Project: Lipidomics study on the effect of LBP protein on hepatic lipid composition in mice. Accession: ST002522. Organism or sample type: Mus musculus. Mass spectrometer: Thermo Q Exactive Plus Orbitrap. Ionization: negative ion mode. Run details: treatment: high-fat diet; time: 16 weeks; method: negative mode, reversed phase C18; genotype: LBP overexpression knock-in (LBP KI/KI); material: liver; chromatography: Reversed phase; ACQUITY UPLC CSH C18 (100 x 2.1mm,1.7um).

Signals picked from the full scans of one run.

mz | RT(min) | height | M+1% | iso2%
1138.5050 | 10.70 | 6.3e4 | - | -
271.1170 | 10.70 | 5.7e4 | - | -
976.5525 | 10.70 | 5.6e4 | - | -
940.6282 | 10.70 | 5.5e4 | - | -
346.0158 | 10.70 | 5.0e4 | - | -
271.0052 | 10.70 | 4.8e4 | - | -
245.1013 | 10.70 | 4.6e4 | - | -
255.1217 | 10.70 | 4.5e4 | - | -
256.2345 | 10.70 | 4.5e4 | - | -
257.2103 | 10.70 | 4.1e4 | - | -
269.1376 | 10.70 | 3.9e4 | - | -
1455.3658 | 10.73 | 2.0e5 | - | -
1554.1363 | 10.73 | 1.3e5 | - | -
1590.8380 | 10.73 | 1.1e5 | 87 | -
878.5914 | 10.73 | 1.1e5 | 66 | -
838.5924 | 10.73 | 7.1e4 | - | -
327.2520 | 10.73 | 4.4e4 | - | -
764.5185 | 10.73 | 4.0e4 | - | -
262.1359 | 10.73 | 3.8e4 | - | -
842.5270 | 10.75 | 2.5e5 | 55 | -
800.4933 | 10.75 | 2.2e5 | 64 | 50
872.4916 | 10.75 | 2.1e5 | 71 | -
827.5121 | 10.75 | 1.7e5 | 30 | -
888.4652 | 10.75 | 1.7e5 | 49 | -
563.5011 | 10.75 | 1.1e5 | - | -
886.5733 | 10.75 | 1.1e5 | - | -
840.5010 | 10.75 | 1.1e5 | - | -
862.4834 | 10.75 | 1.0e5 | - | -
910.5136 | 10.75 | 9.4e4 | - | -
581.5236 | 10.75 | 9.0e4 | - | -
492.3588 | 10.75 | 6.4e4 | - | -
243.1947 | 10.75 | 5.9e4 | - | -
1004.4568 | 10.75 | 5.7e4 | - | -
221.1527 | 10.75 | 5.5e4 | - | -
228.1586 | 10.75 | 5.2e4 | - | -
691.5320 | 10.75 | 4.8e4 | - | -
203.0907 | 10.75 | 4.3e4 | - | -
513.3401 | 10.75 | 4.0e4 | - | -
259.1166 | 10.75 | 3.9e4 | - | -
818.5269 | 10.77 | 2.3e5 | 48 | -
940.4783 | 10.77 | 2.3e5 | - | -
1014.4829 | 10.77 | 1.5e5 | 54 | -
868.4797 | 10.77 | 1.3e5 | - | -
956.4523 | 10.77 | 1.3e5 | - | -
1277.8015 | 10.77 | 1.2e5 | - | -
1261.8069 | 10.77 | 1.2e5 | - | -
663.4289 | 10.77 | 1.0e5 | - | -
601.5131 | 10.77 | 9.1e4 | - | -
1008.4673 | 10.77 | 8.8e4 | - | -
894.4827 | 10.77 | 8.6e4 | - | -
1082.4701 | 10.77 | 7.8e4 | - | -
1024.4396 | 10.77 | 6.8e4 | - | -
936.4678 | 10.77 | 6.7e4 | - | -
1076.4532 | 10.77 | 5.9e4 | - | -
249.1477 | 10.77 | 4.6e4 | - | -
827.5560 | 10.77 | 4.1e4 | - | -
764.5768 | 10.79 | 2.8e5 | 57 | -
574.4938 | 10.79 | 2.0e5 | - | -
936.5894 | 10.79 | 1.5e5 | - | -
1486.8897 | 10.79 | 1.3e5 | 75 | -
1251.7872 | 10.82 | 2.3e5 | 83 | 26
330.9190 | 10.82 | 4.0e4 | - | -
1235.7941 | 10.84 | 1.6e5 | 70 | -
858.5748 | 10.84 | 6.9e4 | - | -
644.8475 | 10.84 | 4.6e4 | - | -
899.5780 | 10.84 | 4.4e4 | - | -
828.5694 | 10.84 | 3.6e4 | - | -
512.8756 | 10.86 | 4.1e4 | - | -
223.0265 | 10.89 | 1.9e5 | - | -
1091.2363 | 10.89 | 1.6e5 | 70 | -
239.0580 | 10.89 | 1.6e5 | - | -
1089.2380 | 10.89 | 1.2e5 | 105 | -
729.5091 | 10.89 | 8.6e4 | - | -
313.0765 | 10.89 | 7.2e4 | - | -
214.9922 | 10.89 | 5.8e4 | - | -
624.8652 | 10.89 | 5.6e4 | - | -
498.8467 | 10.89 | 4.2e4 | - | -
714.8405 | 10.89 | 3.7e4 | - | -
588.8947 | 10.91 | 1.9e5 | - | -
598.8504 | 10.91 | 1.3e5 | - | -
504.8619 | 10.91 | 8.1e4 | - | -
572.8498 | 10.91 | 7.8e4 | - | -
308.9140 | 10.91 | 6.1e4 | - | -
724.8688 | 10.91 | 5.7e4 | - | -
628.5493 | 10.91 | 5.2e4 | - | -
566.8338 | 10.91 | 4.2e4 | - | -
514.8899 | 10.93 | 2.6e5 | - | -
840.6084 | 10.93 | 1.8e5 | 50 | -
848.5376 | 10.93 | 1.1e5 | 50 | -
468.8937 | 10.93 | 9.6e4 | - | -
650.8645 | 10.93 | 9.5e4 | - | -
844.5427 | 10.93 | 9.2e4 | - | -
865.5761 | 10.93 | 8.9e4 | 62 | -
578.8659 | 10.93 | 7.6e4 | - | -
718.8514 | 10.93 | 6.7e4 | - | -
372.8992 | 10.93 | 6.4e4 | - | -
576.8604 | 10.93 | 5.7e4 | - | -
816.6083 | 10.93 | 5.5e4 | - | -
604.8687 | 10.93 | 5.0e4 | - | -
410.8620 | 10.93 | 3.9e4 | - | -
752.5558 | 10.96 | 2.2e5 | - | -
582.8775 | 10.96 | 1.8e5 | - | -
267.1420 | 10.96 | 6.5e4 | - | -
390.8895 | 10.96 | 6.3e4 | - | -
592.8332 | 10.96 | 6.3e4 | - | -
404.9267 | 10.96 | 5.0e4 | - | -
494.6144 | 10.96 | 4.8e4 | - | -
420.9036 | 10.96 | 4.4e4 | - | -
401.9231 | 10.96 | 4.2e4 | - | -
492.6138 | 10.96 | 3.9e4 | - | -
708.8244 | 10.96 | 3.8e4 | - | -
596.5232 | 10.98 | 9.3e4 | - | -
1064.4985 | 10.98 | 9.1e4 | - | -
488.8904 | 10.98 | 4.4e4 | - | -
240.9267 | 10.98 | 3.9e4 | - | -
384.8726 | 10.98 | 3.6e4 | - | -
996.5111 | 11.00 | 1.3e5 | - | -
912.5902 | 11.00 | 1.3e5 | 60 | -
1018.5941 | 11.00 | 1.2e5 | 53 | -
778.5686 | 11.00 | 1.2e5 | - | -
556.8775 | 11.00 | 5.6e4 | - | -
852.5095 | 11.00 | 5.4e4 | 63 | -
225.9582 | 11.00 | 3.8e4 | - | -
299.1844 | 11.00 | 3.5e4 | - | -
972.5126 | 11.02 | 2.9e5 | 49 | -
950.6055 | 11.02 | 2.4e5 | 57 | -
906.6173 | 11.02 | 2.2e5 | 57 | -
530.8625 | 11.02 | 1.5e5 | - | -
826.5095 | 11.02 | 1.2e5 | - | -
1040.5003 | 11.02 | 1.1e5 | - | -
898.5082 | 11.02 | 9.5e4 | - | -
966.4955 | 11.02 | 7.4e4 | - | -
452.8457 | 11.02 | 5.0e4 | - | -
376.9012 | 11.02 | 4.8e4 | - | -
975.6064 | 11.02 | 4.5e4 | - | -
1102.4705 | 11.02 | 4.1e4 | - | -
920.4991 | 11.02 | 3.9e4 | - | -
301.5430 | 11.05 | 7.9e4 | - | -
248.8981 | 11.05 | 5.6e4 | - | -
982.4686 | 11.05 | 5.2e4 | - | -
375.8754 | 11.05 | 4.4e4 | - | -
618.8477 | 11.05 | 3.7e4 | - | -
866.5166 | 11.05 | 3.5e4 | - | -
924.5900 | 11.07 | 2.2e5 | 53 | -
730.5361 | 11.07 | 1.2e5 | 55 | -
1456.8807 | 11.07 | 1.0e5 | 93 | -
939.6252 | 11.07 | 6.2e4 | - | -
993.5817 | 11.07 | 4.9e4 | - | -
236.0134 | 11.07 | 4.5e4 | - | -
424.9086 | 11.07 | 4.4e4 | - | -
316.8851 | 11.07 | 4.4e4 | - | -
392.8932 | 11.07 | 4.3e4 | - | -
218.9806 | 11.07 | 3.9e4 | - | -
401.1202 | 11.07 | 3.8e4 | - | -
1469.8856 | 11.09 | 1.0e5 | - | -
880.4972 | 11.09 | 7.6e4 | - | -
876.4860 | 11.09 | 6.0e4 | - | -
756.5507 | 11.09 | 5.3e4 | - | -
356.9196 | 11.09 | 4.2e4 | - | -
472.8309 | 11.09 | 3.5e4 | - | -
954.5020 | 11.12 | 1.7e5 | 60 | -
848.5394 | 11.12 | 1.6e5 | 49 | 22
247.8080 | 11.12 | 1.2e5 | - | -
1159.7130 | 11.12 | 1.0e5 | 76 | -
808.4990 | 11.12 | 1.0e5 | - | -
916.5246 | 11.12 | 8.6e4 | - | -
1022.4890 | 11.12 | 7.8e4 | 80 | -
1090.4758 | 11.12 | 5.2e4 | - | -
646.8531 | 11.12 | 4.2e4 | - | -
221.8405 | 11.12 | 3.9e4 | - | -
276.7973 | 11.14 | 2.9e5 | - | -
211.8810 | 11.14 | 2.0e5 | - | -
374.9041 | 11.14 | 1.2e5 | - | -
816.6084 | 11.14 | 8.7e4 | 30 | -
262.8780 | 11.14 | 7.9e4 | - | -
588.6877 | 11.14 | 7.8e4 | - | -
249.8061 | 11.14 | 7.6e4 | - | -
252.7759 | 11.14 | 4.8e4 | - | -
498.9127 | 11.14 | 4.5e4 | - | -
579.2383 | 11.14 | 4.3e4 | - | -
279.8549 | 11.14 | 4.0e4 | - | -
260.7701 | 11.14 | 4.0e4 | - | -
296.8883 | 11.14 | 3.8e4 | - | -
510.8785 | 11.16 | 1.1e5 | - | -
640.8372 | 11.16 | 6.7e4 | - | -
444.8883 | 11.16 | 5.5e4 | - | -
660.8204 | 11.16 | 5.2e4 | - | -
443.8627 | 11.16 | 4.4e4 | - | -
398.8519 | 11.16 | 4.1e4 | - | -
634.8212 | 11.16 | 3.9e4 | - | -
588.8221 | 11.16 | 3.9e4 | - | -
726.5405 | 11.18 | 1.9e5 | - | -
254.9151 | 11.18 | 1.3e5 | - | -
536.8808 | 11.18 | 8.4e4 | - | -
386.8569 | 11.18 | 4.8e4 | - | -
520.8325 | 11.18 | 4.7e4 | - | -
458.8771 | 11.18 | 4.3e4 | - | -
550.8600 | 11.18 | 4.1e4 | - | -
942.5622 | 11.21 | 3.0e5 | 45 | -
1010.5485 | 11.21 | 1.5e5 | - | -
